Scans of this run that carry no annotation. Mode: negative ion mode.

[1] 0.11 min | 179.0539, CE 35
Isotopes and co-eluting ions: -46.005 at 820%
{"msms": [[67.013,62],[79.102,69],[87.007,92],[161.044,89],[179.055,100]]}

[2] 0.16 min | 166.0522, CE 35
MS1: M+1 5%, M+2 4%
{"msms": [[68.994,4],[79.955,36],[80.963,3],[122.966,1],[166.052,100]]}

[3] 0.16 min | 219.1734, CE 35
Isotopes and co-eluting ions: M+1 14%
{"msms": [[219.085,1],[219.115,1],[219.130,1],[219.173,100],[219.250,1]]}

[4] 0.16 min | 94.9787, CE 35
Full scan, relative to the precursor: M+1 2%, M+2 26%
{"msms": [[76.968,100],[94.979,83]]}

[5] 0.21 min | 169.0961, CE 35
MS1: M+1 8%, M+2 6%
{"msms": [[71.012,6],[79.956,2],[122.881,2],[125.095,7],[140.071,2],[142.122,3],[169.096,100]]}

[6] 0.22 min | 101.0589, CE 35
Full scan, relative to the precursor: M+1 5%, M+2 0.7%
{"msms": [[56.994,100],[60.991,56],[61.987,13],[73.028,3],[99.041,5],[101.059,96]]}

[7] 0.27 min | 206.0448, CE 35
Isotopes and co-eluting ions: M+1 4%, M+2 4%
{"msms": [[79.955,8],[166.052,100]]}

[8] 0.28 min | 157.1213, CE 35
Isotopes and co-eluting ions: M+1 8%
{"msms": [[74.992,2],[90.970,11],[95.048,2],[113.059,10],[157.121,100]]}

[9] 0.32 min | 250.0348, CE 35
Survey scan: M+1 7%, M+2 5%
{"msms": [[79.956,4],[166.052,100]]}

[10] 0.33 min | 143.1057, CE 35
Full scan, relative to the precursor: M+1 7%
{"msms": [[72.898,3],[78.998,4],[99.043,5],[99.079,3],[99.924,5],[120.040,3],[143.106,100]]}

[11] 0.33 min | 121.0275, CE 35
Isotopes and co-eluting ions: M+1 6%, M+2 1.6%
{"msms": [[79.956,9],[93.033,17],[121.028,100]]}

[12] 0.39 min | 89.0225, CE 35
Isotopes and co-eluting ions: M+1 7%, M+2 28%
{"msms": [[59.012,5],[66.967,3],[69.068,3],[71.012,4],[89.023,100]]}

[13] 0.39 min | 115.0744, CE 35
{"msms": [[61.955,4],[68.994,13],[71.012,100],[71.048,15],[103.935,5],[106.985,5],[115.075,72]]}

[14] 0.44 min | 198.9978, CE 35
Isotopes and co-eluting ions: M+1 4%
{"msms": [[58.992,23],[68.994,27],[128.995,100],[146.985,15],[180.942,2]]}

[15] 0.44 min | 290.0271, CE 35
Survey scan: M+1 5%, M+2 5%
{"msms": [[63.881,4],[76.044,5],[83.237,6],[97.346,5],[166.052,100],[209.747,5],[255.239,4]]}

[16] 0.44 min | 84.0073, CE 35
{"msms": [[52.300,78],[53.424,100],[54.171,91],[62.367,90]]}

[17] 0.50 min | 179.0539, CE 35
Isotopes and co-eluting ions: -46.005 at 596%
{"msms": [[57.911,50],[87.007,79],[92.897,56],[161.043,88],[166.130,60],[179.054,100]]}

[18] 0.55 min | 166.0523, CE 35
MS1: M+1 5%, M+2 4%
{"msms": [[68.994,4],[79.955,36],[80.963,3],[122.965,1],[166.052,100]]}

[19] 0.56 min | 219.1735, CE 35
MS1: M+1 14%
{"msms": [[219.091,1],[219.174,100],[219.218,1],[219.246,1],[219.267,1]]}

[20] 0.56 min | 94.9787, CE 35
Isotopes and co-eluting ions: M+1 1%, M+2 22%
{"msms": [[76.968,100],[94.979,85]]}

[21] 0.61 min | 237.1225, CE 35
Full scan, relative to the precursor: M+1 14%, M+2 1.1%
{"msms": [[79.956,2],[150.126,1],[166.052,47],[178.066,1],[193.133,16],[213.845,1],[237.122,100]]}

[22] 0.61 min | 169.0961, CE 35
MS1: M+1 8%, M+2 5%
{"msms": [[66.033,2],[68.013,2],[71.012,6],[76.036,2],[76.959,2],[81.951,2],[125.095,5],[140.068,3],[142.122,3],[153.028,2],[169.096,100]]}

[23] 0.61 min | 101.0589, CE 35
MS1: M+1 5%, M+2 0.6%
{"msms": [[56.994,100],[60.991,58],[61.987,10],[73.028,5],[99.041,3],[101.059,96]]}

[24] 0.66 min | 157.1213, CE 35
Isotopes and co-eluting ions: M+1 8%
{"msms": [[53.938,2],[72.040,2],[90.969,13],[113.059,9],[124.978,2],[129.044,2],[157.121,100]]}

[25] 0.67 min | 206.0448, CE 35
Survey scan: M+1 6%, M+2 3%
{"msms": [[79.955,6],[166.052,100]]}

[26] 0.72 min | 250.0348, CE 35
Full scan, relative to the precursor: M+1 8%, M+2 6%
{"msms": [[79.956,4],[166.052,100]]}

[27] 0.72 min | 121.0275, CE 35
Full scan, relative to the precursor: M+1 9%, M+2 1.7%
{"msms": [[63.924,6],[79.956,11],[93.033,12],[121.028,100]]}

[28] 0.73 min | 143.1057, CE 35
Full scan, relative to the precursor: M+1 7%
{"msms": [[50.047,2],[63.977,2],[71.048,3],[78.998,3],[99.043,6],[99.080,3],[129.030,3],[143.106,100]]}

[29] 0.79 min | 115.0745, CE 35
{"msms": [[61.085,4],[68.994,8],[71.012,100],[71.048,16],[115.074,83]]}

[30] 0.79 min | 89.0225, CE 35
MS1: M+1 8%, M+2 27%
{"msms": [[53.912,3],[59.012,5],[73.010,9],[89.023,100]]}

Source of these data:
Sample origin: Mus musculus
Mass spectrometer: Thermo Q Exactive Orbitrap
Sample: health: normal pregnancy (euglycemic); material: fetal brain; time: embryonic day 18; genotype: wild type dam; treatment: 13C-glucose infusion of dam for 3 hours
Study: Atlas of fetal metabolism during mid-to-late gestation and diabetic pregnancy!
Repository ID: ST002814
